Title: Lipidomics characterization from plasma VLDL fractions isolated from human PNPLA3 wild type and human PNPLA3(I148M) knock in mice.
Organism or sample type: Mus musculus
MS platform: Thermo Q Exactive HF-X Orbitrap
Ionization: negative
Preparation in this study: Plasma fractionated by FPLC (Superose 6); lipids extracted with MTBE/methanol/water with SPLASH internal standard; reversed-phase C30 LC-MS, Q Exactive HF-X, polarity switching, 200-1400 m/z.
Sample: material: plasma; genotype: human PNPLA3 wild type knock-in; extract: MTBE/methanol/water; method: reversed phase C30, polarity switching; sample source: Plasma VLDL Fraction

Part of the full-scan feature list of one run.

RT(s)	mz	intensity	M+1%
803	588.836	5.4e4	-
804	245.989	7.9e4	-
804	719.587	6.9e4	-
805	280.090	8.3e4	-
805	314.909	6.2e4	-
806	350.867	1.9e5	-
806	562.874	1.0e5	-
807	622.862	2.1e5	-
807	632.883	5.9e4	-
808	624.859	1.3e5	-
809	362.942	1.0e5	-
809	467.948	7.0e4	-
811	248.827	1.0e5	-
811	301.115	9.2e4	-
811	386.130	8.7e4	-
811	212.965	6.2e4	-
812	248.831	1.3e5	-
812	231.110	6.4e4	-
812	602.855	6.4e4	-
812	227.028	6.3e4	-
812	301.526	5.1e4	-
813	840.946	7.8e4	-
813	540.924	5.2e4	-
815	312.911	2.0e5	-
815	472.936	8.1e4	-
815	701.586	5.9e4	-
816	708.547	1.4e5	-
816	393.944	6.8e4	-
816	292.090	6.7e4	-
817	756.946	1.0e5	-
818	212.988	4.6e4	-
819	224.810	1.3e5	-
819	315.083	6.1e4	-
819	209.154	5.2e4	-
821	253.145	9.4e4	-
822	688.958	5.8e4	-
823	334.027	6.2e4	-
823	358.087	5.4e4	-
824	582.882	1.1e5	-
824	304.914	9.3e4	-
824	414.124	5.9e4	-
825	249.117	1.0e5	-
825	346.997	8.5e4	-
825	658.821	6.5e4	-
827	814.601	7.4e4	-
827	218.078	5.6e4	-
827	702.508	8.3e4	-
827	762.602	7.6e4	-
827	421.943	4.9e4	-
828	731.622	8.9e4	-
828	212.965	6.6e4	-
828	534.932	4.4e4	-
830	245.989	5.5e4	-
830	371.902	5.4e4	-
831	411.385	9.4e4	-
831	735.582	8.7e4	-
831	228.905	8.2e4	-
831	303.914	7.7e4	-
833	758.650	1.4e5	-
833	311.169	7.7e4	-
833	825.635	6.2e4	-
834	688.957	8.0e4	-
834	500.906	7.8e4	-
834	522.909	4.9e4	-
835	757.647	1.8e5	-
837	285.909	7.5e4	-
838	840.946	8.1e4	-
839	455.411	7.1e4	-
839	550.945	6.3e4	-
840	534.931	6.2e4	-
841	552.942	9.2e4	-
841	658.819	5.6e4	-
842	610.842	7.7e4	-
842	259.936	7.6e4	-
842	287.070	6.5e4	-
842	455.151	5.9e4	-
842	245.989	5.8e4	-
843	350.867	1.6e5	-
843	312.911	1.4e5	-
843	249.120	1.0e5	-
843	640.809	6.7e4	-
843	770.961	5.9e4	-
844	317.097	8.3e4	-
844	386.130	4.8e4	-
845	262.990	1.1e5	-
846	778.561	1.3e5	-
846	652.829	9.2e4	-
846	203.060	6.7e4	-
846	362.942	6.1e4	-
846	209.154	5.9e4	-
847	290.119	6.6e4	-
847	208.049	6.6e4	-
848	799.611	8.3e4	-
848	701.585	6.9e4	-
848	415.925	6.5e4	-
849	224.810	1.2e5	-
849	227.028	5.2e4	-
849	219.098	8.5e4	-
849	689.585	5.9e4	-
849	658.820	5.7e4	-
850	456.898	8.8e4	-
851	453.432	8.7e4	-
851	640.810	6.4e4	-
852	248.937	1.6e5	-
852	624.859	9.4e4	-
852	731.623	6.6e4	-
852	481.463	6.4e4	-
853	250.159	1.1e5	-
853	552.942	7.5e4	-
855	369.103	6.7e4	-
855	550.881	6.5e4	-
857	719.587	6.7e4	-
858	536.864	7.3e4	-
859	790.540	1.0e5	-
859	582.882	9.1e4	-
859	227.028	6.0e4	-
860	346.997	9.0e4	-
860	301.115	6.6e4	-
860	228.905	6.3e4	-
861	249.010	1.7e5	-
861	610.843	8.2e4	-
861	455.411	7.3e4	-
861	278.111	6.9e4	-
861	663.569	5.7e4	-
862	507.208	9.1e4	-
862	230.041	7.4e4	-
862	249.115	7.4e4	-
862	482.957	5.7e4	-
863	294.954	9.0e4	-
863	325.184	8.6e4	-
864	411.385	7.9e4	-
864	840.945	7.3e4	-
865	709.647	9.0e4	-
865	731.623	8.1e4	-
865	590.899	7.4e4	-
866	446.906	1.5e5	-
866	224.807	1.3e5	-
866	247.796	9.1e4	-
866	640.811	6.8e4	-
866	690.955	5.8e4	-
866	393.943	5.0e4	-
867	248.830	1.2e5	-
867	290.119	8.0e4	-
867	534.932	6.3e4	-
867	357.153	5.9e4	-
868	288.937	9.3e4	-
868	414.125	7.6e4	-
869	218.078	7.2e4	-
869	602.854	6.7e4	-
870	536.864	8.5e4	-
870	300.081	6.7e4	-
870	480.960	6.4e4	-
871	287.070	9.9e4	-
871	235.919	7.8e4	-
871	229.108	5.6e4	-
872	616.871	7.5e4	-
872	312.911	6.5e4	-
873	1044.857	1.6e5	64
873	396.892	8.9e4	-
873	358.899	8.0e4	-
873	358.087	6.9e4	-
874	1110.879	9.1e4	-
874	688.958	8.6e4	-
874	458.895	6.0e4	-
874	550.945	8.0e4	-
874	758.943	6.2e4	-
874	638.813	6.0e4	-
874	634.882	5.2e4	-
876	455.152	8.1e4	-
876	466.945	6.0e4	-
877	456.898	7.4e4	-
877	610.843	7.4e4	-
877	342.053	6.9e4	-
877	500.907	6.9e4	-
878	232.932	8.3e4	-
878	230.098	5.0e4	-
880	362.942	7.6e4	-
880	209.926	4.7e4	-
880	250.159	9.6e4	-
880	484.955	8.6e4	-
880	278.111	7.7e4	-
880	507.208	7.2e4	-
880	292.090	5.8e4	-
880	413.091	5.5e4	-
880	636.879	4.4e4	-
881	249.116	1.2e5	-
882	770.961	6.7e4	-
883	766.540	1.8e5	51
883	209.154	7.2e4	-
885	467.948	8.3e4	-
885	701.585	6.0e4	-
885	590.898	5.4e4	-
885	404.929	4.2e4	-
886	334.027	5.9e4	-
888	346.997	7.1e4	-
888	301.525	6.6e4	-
888	216.118	6.3e4	-
888	306.919	5.0e4	-
888	602.853	4.8e4	-
888	248.828	9.8e4	-
890	624.860	7.6e4	-
891	838.949	1.3e5	-
891	756.946	9.8e4	-
891	259.936	7.8e4	-
891	427.157	6.0e4	-
892	280.090	8.0e4	-
892	550.881	8.0e4	-
892	411.384	5.0e4	-
895	443.151	1.0e5	-
895	582.882	7.2e4	-
895	472.936	5.3e4	-
896	249.120	8.5e4	-
896	690.955	5.6e4	-
896	640.809	6.9e4	-
897	372.127	8.3e4	-
897	300.081	7.5e4	-
897	507.207	7.3e4	-
897	731.623	6.2e4	-
897	355.087	6.1e4	-
897	301.526	5.9e4	-
898	742.540	1.8e5	39
898	369.103	7.1e4	-
898	232.932	6.5e4	-
898	413.090	6.2e4	-
898	610.842	5.8e4	-
899	425.400	9.7e4	-
899	227.028	5.8e4	-
900	224.810	1.2e5	-
900	414.125	8.6e4	-
900	534.931	6.4e4	-
900	203.060	5.6e4	-
901	209.154	5.1e4	-
902	560.876	1.7e5	-
903	840.947	9.0e4	-
903	325.184	8.4e4	-
903	287.069	8.2e4	-
903	634.881	5.2e4	-
903	231.048	7.6e4	-
903	455.411	5.0e4	-
904	247.796	1.0e5	-
904	218.078	7.1e4	-
904	472.936	5.6e4	-
905	231.110	6.7e4	-
906	856.608	1.0e5	55
906	358.899	9.3e4	-
906	285.909	8.7e4	-
906	230.041	7.0e4	-
906	301.115	6.4e4	-
907	770.960	7.9e4	-
907	774.545	7.1e4	-
908	249.023	1.6e5	-
908	540.858	7.5e4	-
908	334.027	5.7e4	-
909	262.990	8.7e4	-
909	329.158	8.3e4	-
909	312.911	8.2e4	-
909	248.928	7.6e4	-
909	440.890	4.9e4	-
910	840.946	8.4e4	-
910	239.903	6.4e4	-
910	362.876	1.1e5	-
910	709.647	8.6e4	-
910	212.965	6.5e4	-
910	230.098	5.4e4	-
911	259.936	7.2e4	-
912	248.826	9.5e4	-
912	582.909	8.4e4	-
912	466.945	5.9e4	-
912	393.944	5.4e4	-
913	482.958	9.4e4	-
913	550.945	6.2e4	-
914	224.810	1.3e5	-
914	225.897	5.3e4	-
914	610.842	4.2e4	-
916	1095.852	6.6e4	-
916	209.927	6.3e4	-
917	227.028	7.5e4	-
917	472.936	5.4e4	-
918	287.069	9.3e4	-
918	218.078	6.0e4	-
918	701.585	8.3e4	-
918	616.870	5.6e4	-
919	540.858	7.0e4	-
919	514.921	6.2e4	-
919	500.906	5.3e4	-
921	369.103	7.0e4	-
922	1029.872	9.0e4	-
924	231.110	7.5e4	-
924	228.964	5.4e4	-
925	484.955	9.6e4	-
925	719.587	7.6e4	-
925	337.906	7.5e4	-
925	355.087	7.3e4	-
925	278.111	1.1e5	-
925	290.119	9.5e4	-
925	756.945	9.0e4	-
925	329.158	7.3e4	-
926	658.820	6.0e4	-
926	227.028	5.2e4	-
927	248.730	1.0e5	-
927	688.958	7.0e4	-
929	731.623	8.0e4	-
929	209.154	7.0e4	-
930	357.153	9.5e4	-
930	602.854	5.8e4	-
931	840.946	6.2e4	-
934	300.082	6.2e4	-
934	208.049	4.8e4	-
935	239.903	8.2e4	-
935	421.943	5.9e4	-
935	301.115	5.7e4	-
935	248.937	1.8e5	-
935	228.905	1.7e5	-
935	236.930	1.6e5	-
935	207.931	1.3e5	-
935	371.902	7.8e4	-
935	719.588	5.9e4	-
935	231.048	5.3e4	-
936	219.098	6.9e4	-
936	472.936	6.9e4	-
937	238.008	1.1e5	-
937	212.965	8.7e4	-
937	346.997	7.8e4	-
937	288.936	6.8e4	-
938	227.028	7.0e4	-
939	372.127	7.4e4	-
939	439.889	5.3e4	-
940	224.808	1.5e5	-
940	652.828	8.9e4	-
940	507.208	7.5e4	-
940	495.479	6.4e4	-
941	369.103	8.5e4	-
941	425.401	8.1e4	-
941	731.623	5.9e4	-
942	568.893	1.1e5	-
942	285.909	1.0e5	-
942	329.158	7.8e4	-
942	355.087	7.5e4	-
943	413.091	6.5e4	-
944	582.882	7.0e4	-
944	386.130	5.4e4	-
944	709.648	7.5e4	-
944	536.864	7.2e4	-
945	358.899	1.3e5	-
945	232.932	6.7e4	-
946	216.118	7.1e4	-
947	249.115	1.0e5	-
947	362.941	9.6e4	-
947	249.014	9.5e4	-
948	218.078	6.8e4	-
950	249.214	7.4e4	-
950	288.937	6.4e4	-
951	753.576	9.3e4	-
951	685.590	1.2e5	-
951	208.073	7.6e4	-
952	237.076	9.8e4	-
952	762.602	8.8e4	-
952	467.948	6.3e4	-
952	209.154	6.3e4	-
953	325.184	1.1e5	-
953	507.208	8.6e4	-
953	550.945	7.9e4	-
953	527.467	6.5e4	-
953	230.041	6.0e4	-
954	540.858	8.8e4	-
954	259.936	7.3e4	-
954	344.091	5.4e4	-
955	247.796	1.0e5	-
955	484.955	9.4e4	-
955	250.159	9.4e4	-
955	443.151	9.2e4	-
955	279.010	6.1e4	-
956	832.608	1.4e5	64
956	280.090	1.0e5	-
956	248.729	7.9e4	-
956	456.897	7.0e4	-
957	396.891	9.1e4	-
957	362.941	9.1e4	-
957	472.936	8.4e4	-
957	300.082	6.3e4	-
957	855.659	6.2e4	-
958	372.127	9.2e4	-
958	278.111	8.8e4	-
958	640.810	8.6e4	-
958	355.087	8.4e4	-
958	219.098	7.7e4	-
958	262.990	7.7e4	-
958	540.924	7.5e4	-
958	573.891	4.9e4	-
959	224.807	1.5e5	-
959	483.443	1.2e5	-
959	243.060	9.9e4	-
959	634.882	7.4e4	-
960	413.091	8.4e4	-
960	534.932	8.3e4	-
960	770.960	7.1e4	-
960	329.158	6.0e4	-
961	652.828	9.9e4	-
961	624.860	8.5e4	-
962	458.894	5.2e4	-
